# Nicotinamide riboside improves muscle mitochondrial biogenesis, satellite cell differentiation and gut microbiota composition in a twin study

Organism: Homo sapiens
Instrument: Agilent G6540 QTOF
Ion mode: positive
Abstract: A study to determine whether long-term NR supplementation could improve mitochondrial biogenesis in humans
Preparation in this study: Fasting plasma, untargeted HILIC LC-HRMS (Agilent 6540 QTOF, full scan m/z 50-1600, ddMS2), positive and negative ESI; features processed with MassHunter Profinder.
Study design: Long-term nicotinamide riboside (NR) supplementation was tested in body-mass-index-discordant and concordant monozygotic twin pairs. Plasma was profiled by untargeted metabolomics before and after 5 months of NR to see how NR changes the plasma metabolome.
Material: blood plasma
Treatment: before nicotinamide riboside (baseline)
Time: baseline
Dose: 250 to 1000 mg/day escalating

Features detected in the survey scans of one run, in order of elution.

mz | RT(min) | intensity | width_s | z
159.149 | 6.31 | 1.8e3 | 3 | -
488.130 | 6.31 | 1.6e3 | 2 | -
514.105 | 6.31 | 1.5e3 | 3 | -
151.048 | 6.31 | 1.5e3 | 3 | -
492.127 | 6.31 | 1.5e3 | 3 | 1
264.119 | 6.31 | 1.4e3 | 4 | -
152.032 | 6.31 | 1.4e3 | 3 | -
809.522 | 6.31 | 8.0e2 | 4 | -
416.145 | 6.31 | 7.5e2 | 7 | -
129.065 | 6.31 | 7.5e2 | 2 | -
810.523 | 6.31 | 7.3e2 | 3 | -
102.054 | 6.31 | 6.6e2 | 3 | -
521.123 | 6.31 | 6.2e2 | 2 | -
578.098 | 6.31 | 5.9e2 | 2 | -
546.023 | 6.31 | 5.7e2 | 2 | -
187.031 | 6.31 | 5.7e2 | 2 | -
359.091 | 6.32 | 1.4e3 | 4 | -
369.046 | 6.32 | 1.4e3 | 3 | -
346.056 | 6.32 | 9.1e2 | 2 | -
499.140 | 6.32 | 8.6e2 | 2 | -
205.121 | 6.32 | 6.4e2 | 4 | -
133.078 | 6.32 | 5.7e2 | 7 | -
416.149 | 6.32 | 5.4e2 | 10 | -
353.076 | 6.32 | 5.1e2 | 3 | -
196.145 | 6.33 | 5.5e2 | 7 | -
184.144 | 6.34 | 1.8e3 | 8 | -
208.132 | 6.34 | 4.5e2 | 6 | -
230.120 | 6.35 | 6.4e2 | 12 | -
322.288 | 6.35 | 5.8e2 | 14 | -
707.485 | 6.35 | 4.7e2 | 18 | -
150.014 | 6.36 | 8.6e2 | 2 | -
223.117 | 6.36 | 4.5e2 | 5 | -
90.935 | 6.36 | 4.2e2 | 7 | -
190.119 | 6.37 | 1.6e3 | 3 | -
210.160 | 6.37 | 5.3e2 | 24 | -
116.071 | 6.37 | 5.3e2 | 4 | -
492.079 | 6.37 | 3.7e2 | 6 | -
923.006 | 6.38 | 5.1e2 | 4 | -
199.129 | 6.38 | 5.1e2 | 6 | -
182.987 | 6.38 | 4.4e2 | 6 | -
104.071 | 6.39 | 1.9e3 | 8 | -
395.356 | 6.39 | 6.3e2 | 24 | -
333.298 | 6.39 | 4.5e2 | 9 | -
112.039 | 6.39 | 3.8e2 | 6 | -
383.398 | 6.40 | 7.5e2 | 11 | -
142.099 | 6.40 | 5.2e2 | 6 | -
171.148 | 6.40 | 4.6e2 | 4 | -
171.077 | 6.40 | 3.8e2 | 4 | -
735.981 | 6.41 | 1.1e3 | 13 | -
736.989 | 6.41 | 9.6e2 | 15 | -
493.086 | 6.41 | 7.1e2 | 7 | -
170.127 | 6.41 | 6.5e2 | 3 | -
824.073 | 6.42 | 2.1e3 | 2 | -
87.055 | 6.42 | 2.1e3 | 4 | -
478.063 | 6.42 | 2.0e3 | 2 | -
713.004 | 6.42 | 1.1e3 | 2 | -
364.341 | 6.42 | 8.3e2 | 48 | -
500.046 | 6.42 | 8.2e2 | 2 | -
565.565 | 6.42 | 5.1e2 | 19 | -
1435.949 | 6.43 | 6.1e2 | 6 | -
1404.017 | 6.43 | 5.9e2 | 7 | -
428.336 | 6.43 | 5.1e2 | 6 | -
1076.982 | 6.43 | 4.6e2 | 7 | 1
679.511 | 6.43 | 3.9e2 | 26 | -
345.022 | 6.44 | 1.9e3 | 8 | -
1437.960 | 6.44 | 1.8e3 | 5 | 1
1383.036 | 6.44 | 1.5e3 | 5 | 1
1036.029 | 6.44 | 1.4e3 | 5 | -
1436.955 | 6.44 | 1.2e3 | 5 | -
1405.017 | 6.44 | 1.0e3 | 6 | 1
132.065 | 6.44 | 9.3e2 | 6 | -
876.013 | 6.44 | 6.5e2 | 5 | -
150.076 | 6.44 | 6.5e2 | 3 | -
1428.006 | 6.44 | 6.4e2 | 8 | 1
1459.944 | 6.44 | 4.0e2 | 7 | -
310.310 | 6.45 | 2.0e3 | 40 | -
1059.008 | 6.45 | 1.5e3 | 6 | -
1092.953 | 6.45 | 9.5e2 | 5 | 1
302.020 | 6.45 | 9.0e2 | 4 | -
1090.951 | 6.45 | 6.9e2 | 4 | -
141.066 | 6.45 | 5.9e2 | 15 | -
336.322 | 6.45 | 5.1e2 | 8 | -
703.515 | 6.45 | 4.8e2 | 4 | -
1427.991 | 6.45 | 4.8e2 | 6 | 1
730.972 | 6.45 | 4.7e2 | 4 | -
707.496 | 6.45 | 4.6e2 | 8 | -
111.056 | 6.45 | 4.4e2 | 18 | -
1233.010 | 6.45 | 4.4e2 | 4 | 2
639.106 | 6.45 | 4.1e2 | 7 | -
1421.992 | 6.45 | 3.9e2 | 4 | 1
746.945 | 6.45 | 3.7e2 | 7 | -
1082.998 | 6.46 | 8.9e2 | 8 | 1
1091.953 | 6.46 | 8.0e2 | 7 | -
1382.034 | 6.46 | 7.8e2 | 4 | -
1058.011 | 6.46 | 7.6e2 | 5 | -
1035.028 | 6.46 | 6.9e2 | 5 | -
231.098 | 6.46 | 6.5e2 | 3 | -
428.380 | 6.46 | 5.4e2 | 6 | -
195.185 | 6.46 | 4.7e2 | 11 | -
690.022 | 6.47 | 1.1e3 | 7 | -
787.950 | 6.47 | 9.8e2 | 7 | -
114.055 | 6.47 | 8.0e2 | 6 | -
1063.009 | 6.47 | 4.4e2 | 7 | -
247.091 | 6.47 | 3.9e2 | 4 | -
1074.986 | 6.47 | 3.9e2 | 4 | 2
1460.947 | 6.47 | 3.8e2 | 5 | -
344.014 | 6.48 | 1.0e3 | 7 | -
695.031 | 6.48 | 9.5e2 | 7 | -
468.092 | 6.48 | 6.3e2 | 4 | -
382.990 | 6.48 | 6.2e2 | 5 | -
729.971 | 6.48 | 5.6e2 | 5 | -
789.989 | 6.48 | 5.1e2 | 6 | -
1458.929 | 6.48 | 4.4e2 | 7 | -
731.983 | 6.48 | 4.2e2 | 4 | -
1113.936 | 6.48 | 4.2e2 | 6 | -
469.393 | 6.48 | 4.1e2 | 22 | -
809.928 | 6.48 | 3.9e2 | 15 | -
367.991 | 6.50 | 1.8e3 | 16 | -
487.947 | 6.50 | 1.2e3 | 16 | -
1081.990 | 6.50 | 7.6e2 | 10 | -
232.014 | 6.50 | 5.1e2 | 7 | -
516.099 | 6.50 | 4.9e2 | 6 | -
1426.993 | 6.50 | 4.6e2 | 7 | -
384.984 | 6.50 | 3.8e2 | 6 | -
1079.990 | 6.50 | 3.8e2 | 6 | -
537.536 | 6.51 | 9.9e2 | 25 | 1
381.985 | 6.51 | 6.8e2 | 17 | -
239.148 | 6.51 | 6.6e2 | 37 | -
1080.988 | 6.51 | 6.3e2 | 8 | -
316.323 | 6.51 | 6.1e2 | 15 | -
571.459 | 6.51 | 4.7e2 | 9 | -
384.347 | 6.52 | 1.2e3 | 12 | -
370.002 | 6.52 | 9.8e2 | 9 | -
488.943 | 6.52 | 5.7e2 | 4 | -
786.954 | 6.52 | 5.5e2 | 8 | -
737.988 | 6.52 | 4.6e2 | 7 | -
628.496 | 6.52 | 4.3e2 | 6 | -
212.147 | 6.52 | 4.2e2 | 5 | -
644.489 | 6.52 | 4.2e2 | 8 | -
358.368 | 6.52 | 4.2e2 | 3 | -
734.985 | 6.52 | 3.8e2 | 7 | -
389.972 | 6.53 | 6.8e2 | 6 | -
675.673 | 6.53 | 3.8e2 | 10 | -
363.310 | 6.54 | 4.1e2 | 15 | -
381.341 | 6.54 | 3.8e2 | 7 | -
521.104 | 6.55 | 1.8e3 | 3 | -
113.071 | 6.55 | 1.5e3 | 3 | -
493.064 | 6.55 | 1.3e3 | 3 | -
222.113 | 6.55 | 1.2e3 | 5 | -
544.094 | 6.55 | 1.2e3 | 3 | -
494.068 | 6.55 | 1.0e3 | 3 | -
543.087 | 6.55 | 7.3e2 | 3 | -
115.087 | 6.55 | 7.3e2 | 5 | -
220.068 | 6.55 | 6.5e2 | 2 | -
102.054 | 6.55 | 6.4e2 | 2 | -
566.074 | 6.55 | 6.1e2 | 2 | -
205.120 | 6.55 | 4.3e2 | 5 | -
70.065 | 6.56 | 1.1e3 | 4 | -
868.123 | 6.56 | 9.9e2 | 3 | -
199.130 | 6.56 | 8.9e2 | 4 | -
243.287 | 6.56 | 6.3e2 | 31 | -
123.054 | 6.56 | 5.5e2 | 10 | -
146.080 | 6.56 | 5.1e2 | 15 | -
504.951 | 6.56 | 4.2e2 | 9 | -
264.119 | 6.57 | 2.2e3 | 2 | -
322.284 | 6.57 | 5.8e2 | 9 | -
150.112 | 6.57 | 4.5e2 | 6 | -
383.400 | 6.58 | 1.1e3 | 7 | 1
217.119 | 6.59 | 9.6e2 | 4 | -
116.071 | 6.59 | 7.1e2 | 9 | -
237.233 | 6.59 | 6.3e2 | 15 | -
227.152 | 6.59 | 5.0e2 | 5 | -
469.390 | 6.59 | 4.4e2 | 7 | -
513.416 | 6.59 | 4.2e2 | 14 | -
196.061 | 6.60 | 1.6e3 | 3 | -
390.981 | 6.60 | 9.3e2 | 17 | -
336.322 | 6.60 | 7.1e2 | 4 | -
758.969 | 6.60 | 5.8e2 | 6 | -
365.105 | 6.60 | 5.3e2 | 6 | -
142.097 | 6.60 | 4.8e2 | 13 | -
157.061 | 6.62 | 7.2e2 | 16 | -
664.456 | 6.63 | 5.6e2 | 18 | -
312.325 | 6.63 | 5.3e2 | 17 | -
162.113 | 6.63 | 5.0e2 | 13 | -
300.202 | 6.63 | 4.4e2 | 6 | -
157.170 | 6.63 | 4.3e2 | 9 | -
137.071 | 6.63 | 3.8e2 | 10 | -
364.338 | 6.64 | 8.2e2 | 5 | -
389.971 | 6.64 | 5.9e2 | 10 | -
311.314 | 6.64 | 5.3e2 | 23 | -
600.474 | 6.64 | 4.8e2 | 7 | -
244.191 | 6.65 | 7.3e2 | 16 | -
724.983 | 6.65 | 4.9e2 | 13 | -
103.050 | 6.65 | 4.7e2 | 13 | -
336.317 | 6.66 | 7.0e2 | 14 | -
158.964 | 6.66 | 4.6e2 | 9 | -
340.351 | 6.66 | 4.4e2 | 24 | -
227.176 | 6.67 | 1.0e3 | 15 | -
527.437 | 6.67 | 6.4e2 | 18 | -
488.951 | 6.67 | 4.6e2 | 10 | -
198.158 | 6.67 | 3.7e2 | 3 | -
199.128 | 6.68 | 7.2e2 | 7 | -
391.340 | 6.68 | 4.7e2 | 6 | -
157.134 | 6.68 | 4.6e2 | 16 | -
497.424 | 6.68 | 4.2e2 | 20 | -
193.142 | 6.69 | 6.6e2 | 4 | -
707.491 | 6.69 | 5.1e2 | 12 | -
420.998 | 6.70 | 5.7e2 | 4 | -
487.952 | 6.70 | 4.7e2 | 5 | -
165.112 | 6.70 | 3.9e2 | 12 | -
419.999 | 6.71 | 1.1e3 | 13 | -
226.182 | 6.71 | 8.1e2 | 7 | -
746.963 | 6.71 | 6.1e2 | 12 | -
358.095 | 6.71 | 4.0e2 | 7 | -
136.112 | 6.72 | 8.1e2 | 16 | -
90.935 | 6.72 | 5.9e2 | 11 | -
145.076 | 6.72 | 3.9e2 | 15 | -
208.135 | 6.73 | 5.9e2 | 17 | -
288.290 | 6.74 | 1.5e3 | 35 | -
595.044 | 6.74 | 6.3e2 | 2 | -
189.088 | 6.74 | 5.6e2 | 4 | -
261.048 | 6.74 | 5.3e2 | 2 | -
279.159 | 6.74 | 4.7e2 | 9 | -
675.676 | 6.74 | 4.7e2 | 10 | -
617.024 | 6.74 | 4.5e2 | 4 | -
372.274 | 6.74 | 3.8e2 | 6 | -
585.076 | 6.75 | 6.5e2 | 4 | -
658.514 | 6.75 | 5.5e2 | 9 | -
181.133 | 6.75 | 4.6e2 | 14 | -
212.144 | 6.76 | 7.8e2 | 17 | -
149.023 | 6.76 | 6.2e2 | 15 | -
156.113 | 6.76 | 5.1e2 | 16 | -
398.979 | 6.76 | 4.6e2 | 7 | -
210.158 | 6.76 | 4.0e2 | 7 | -
322.288 | 6.76 | 3.8e2 | 6 | -
226.180 | 6.77 | 6.4e2 | 9 | -
184.144 | 6.77 | 4.0e2 | 6 | -
229.200 | 6.78 | 7.0e2 | 6 | -
370.003 | 6.78 | 4.4e2 | 8 | -
428.337 | 6.79 | 6.5e2 | 7 | -
142.098 | 6.79 | 5.1e2 | 7 | -
223.989 | 6.80 | 7.9e2 | 15 | -
145.985 | 6.81 | 7.2e2 | 14 | -
168.123 | 6.82 | 6.2e2 | 24 | -
167.014 | 6.82 | 6.1e2 | 4 | -
285.299 | 6.82 | 4.4e2 | 4 | -
130.159 | 6.83 | 2.0e3 | 38 | -
316.320 | 6.83 | 4.8e2 | 9 | -
251.181 | 6.83 | 3.9e2 | 5 | -
205.083 | 6.84 | 1.2e3 | 6 | -
311.314 | 6.84 | 5.6e2 | 13 | -
358.369 | 6.84 | 5.2e2 | 9 | -
571.460 | 6.84 | 5.1e2 | 39 | -
363.311 | 6.84 | 3.8e2 | 10 | -
125.107 | 6.85 | 1.8e3 | 31 | -
708.508 | 6.85 | 6.6e2 | 24 | -
219.098 | 6.85 | 6.0e2 | 3 | -
377.328 | 6.85 | 5.8e2 | 24 | -
90.935 | 6.85 | 4.9e2 | 7 | -
497.426 | 6.85 | 4.1e2 | 8 | -
282.278 | 6.85 | 4.1e2 | 6 | -
273.255 | 6.85 | 3.8e2 | 3 | -
325.202 | 6.86 | 4.4e2 | 13 | -
139.051 | 6.87 | 4.7e2 | 5 | -
111.055 | 6.87 | 4.6e2 | 27 | -
103.050 | 6.88 | 6.3e2 | 13 | -
195.184 | 6.88 | 5.4e2 | 9 | -
485.992 | 6.88 | 5.1e2 | 7 | -
628.497 | 6.88 | 3.9e2 | 38 | -
123.055 | 6.88 | 3.7e2 | 4 | -
341.900 | 6.88 | 3.7e2 | 4 | -
64.016 | 6.89 | 1.2e3 | 15 | -
199.129 | 6.89 | 6.6e2 | 21 | -
181.170 | 6.89 | 6.2e2 | 4 | -
162.113 | 6.89 | 4.7e2 | 12 | -
384.402 | 6.89 | 4.7e2 | 4 | -
148.111 | 6.89 | 4.2e2 | 8 | -
146.079 | 6.90 | 5.0e2 | 6 | -
157.134 | 6.91 | 5.0e2 | 3 | -
203.064 | 6.91 | 4.4e2 | 6 | -
243.286 | 6.91 | 4.0e2 | 9 | -
229.196 | 6.93 | 4.1e2 | 4 | -
244.191 | 6.94 | 6.9e2 | 19 | -
392.291 | 6.94 | 6.5e2 | 4 | -
679.510 | 6.94 | 4.6e2 | 2 | -
166.121 | 6.94 | 3.9e2 | 4 | -
256.172 | 6.95 | 4.9e2 | 5 | -
200.041 | 6.97 | 1.7e3 | 4 | -
373.069 | 6.97 | 8.0e2 | 3 | -
212.142 | 6.97 | 6.6e2 | 15 | -
387.046 | 6.97 | 4.8e2 | 4 | -
157.170 | 6.97 | 4.7e2 | 16 | -
534.039 | 6.97 | 4.0e2 | 4 | -
181.133 | 6.97 | 3.8e2 | 13 | -
165.112 | 6.97 | 3.7e2 | 11 | -
365.065 | 6.98 | 1.1e3 | 3 | -
502.088 | 6.98 | 1.0e3 | 4 | -
162.128 | 6.98 | 6.2e2 | 6 | -
256.001 | 6.98 | 5.4e2 | 4 | -
150.111 | 6.98 | 5.3e2 | 9 | -
658.509 | 6.98 | 5.1e2 | 32 | -
139.122 | 6.99 | 1.2e3 | 14 | -
501.076 | 6.99 | 4.3e2 | 4 | -
217.998 | 7.00 | 5.4e2 | 5 | -
364.345 | 7.01 | 6.0e2 | 6 | -
380.338 | 7.02 | 9.8e2 | 26 | -
391.341 | 7.02 | 3.9e2 | 4 | -
428.336 | 7.03 | 5.6e2 | 4 | -
266.222 | 7.03 | 4.2e2 | 6 | -
368.997 | 7.05 | 4.9e2 | 4 | -
279.157 | 7.05 | 4.1e2 | 12 | -
126.103 | 7.06 | 4.4e2 | 4 | -
64.016 | 7.07 | 1.1e3 | 6 | -
203.065 | 7.07 | 5.5e2 | 6 | -
125.071 | 7.07 | 4.3e2 | 13 | -
413.266 | 7.07 | 4.2e2 | 11 | -
316.320 | 7.08 | 4.7e2 | 7 | -
437.345 | 7.08 | 4.6e2 | 13 | -
195.185 | 7.08 | 4.0e2 | 9 | -
312.326 | 7.09 | 7.2e2 | 15 | -
208.136 | 7.09 | 4.2e2 | 12 | -
208.132 | 7.10 | 6.6e2 | 7 | -
384.401 | 7.11 | 4.2e2 | 12 | -
272.231 | 7.12 | 6.6e2 | 4 | -
145.076 | 7.12 | 4.2e2 | 20 | -
205.154 | 7.13 | 5.5e2 | 2 | -
116.071 | 7.14 | 1.5e3 | 2 | -
130.097 | 7.14 | 1.4e3 | 4 | -
184.985 | 7.14 | 9.5e2 | 12 | -
707.491 | 7.14 | 5.0e2 | 5 | -
521.128 | 7.14 | 4.1e2 | 3 | -
90.935 | 7.14 | 3.8e2 | 10 | -
193.142 | 7.15 | 8.2e2 | 26 | -
219.084 | 7.15 | 7.9e2 | 2 | -
158.092 | 7.15 | 7.5e2 | 4 | -
403.150 | 7.15 | 7.1e2 | 2 | -
146.079 | 7.15 | 4.4e2 | 7 | -
275.042 | 7.15 | 3.8e2 | 4 | -
679.511 | 7.15 | 3.7e2 | 22 | -
168.123 | 7.17 | 8.7e2 | 9 | -
428.334 | 7.17 | 6.5e2 | 8 | -
251.183 | 7.17 | 5.2e2 | 9 | -
311.315 | 7.17 | 4.0e2 | 6 | -
378.325 | 7.17 | 3.9e2 | 5 | -
186.983 | 7.18 | 6.5e2 | 3 | -
239.149 | 7.18 | 6.5e2 | 7 | -
469.389 | 7.18 | 3.9e2 | 5 | -
584.472 | 7.19 | 7.4e2 | 4 | -
384.344 | 7.19 | 6.3e2 | 4 | -
199.132 | 7.19 | 6.1e2 | 13 | -
212.146 | 7.19 | 6.0e2 | 9 | -
222.115 | 7.19 | 5.5e2 | 7 | -
336.316 | 7.19 | 4.9e2 | 15 | -
157.170 | 7.20 | 4.6e2 | 25 | -
242.222 | 7.20 | 4.4e2 | 7 | -
437.344 | 7.21 | 4.3e2 | 16 | -
158.964 | 7.21 | 3.7e2 | 15 | -
226.180 | 7.22 | 4.8e2 | 4 | -
364.340 | 7.23 | 7.5e2 | 20 | -
708.512 | 7.23 | 5.3e2 | 6 | 1
422.343 | 7.23 | 3.8e2 | 5 | -
244.188 | 7.25 | 5.8e2 | 5 | -
584.473 | 7.25 | 5.2e2 | 12 | -
384.404 | 7.25 | 4.8e2 | 7 | -
243.288 | 7.26 | 7.0e2 | 27 | -
165.111 | 7.26 | 5.2e2 | 11 | -
496.420 | 7.27 | 9.3e2 | 42 | -
125.986 | 7.27 | 6.3e2 | 9 | -
368.999 | 7.27 | 5.2e2 | 5 | -
129.102 | 7.29 | 1.3e3 | 3 | -
212.143 | 7.29 | 7.2e2 | 10 | -
191.077 | 7.29 | 7.1e2 | 2 | -
493.120 | 7.29 | 5.6e2 | 4 | -
169.094 | 7.29 | 5.3e2 | 4 | -
378.325 | 7.29 | 3.7e2 | 10 | -
84.081 | 7.30 | 1.5e3 | 3 | -
347.138 | 7.30 | 1.4e3 | 2 | -
308.297 | 7.30 | 4.9e2 | 4 | -
540.272 | 7.30 | 4.3e2 | 2 | -
137.071 | 7.30 | 4.3e2 | 8 | -
184.146 | 7.30 | 4.1e2 | 8 | -
119.089 | 7.31 | 1.4e3 | 4 | -
336.321 | 7.31 | 6.6e2 | 10 | -
255.155 | 7.31 | 4.2e2 | 5 | -
195.186 | 7.32 | 6.5e2 | 21 | -
227.172 | 7.32 | 5.8e2 | 15 | -
162.113 | 7.32 | 4.5e2 | 10 | -
226.160 | 7.33 | 7.5e2 | 13 | -
225.132 | 7.33 | 7.2e2 | 12 | -
195.149 | 7.33 | 4.6e2 | 14 | -
243.206 | 7.34 | 4.5e2 | 4 | -
384.400 | 7.34 | 4.1e2 | 17 | -
924.013 | 7.34 | 4.0e2 | 4 | -
70.065 | 7.35 | 7.5e2 | 6 | -
208.134 | 7.35 | 6.2e2 | 19 | -
222.993 | 7.35 | 4.0e2 | 4 | -
512.415 | 7.36 | 1.0e3 | 19 | -
340.352 | 7.36 | 4.3e2 | 11 | -
707.491 | 7.36 | 4.1e2 | 20 | -
182.985 | 7.37 | 1.9e3 | 14 | -
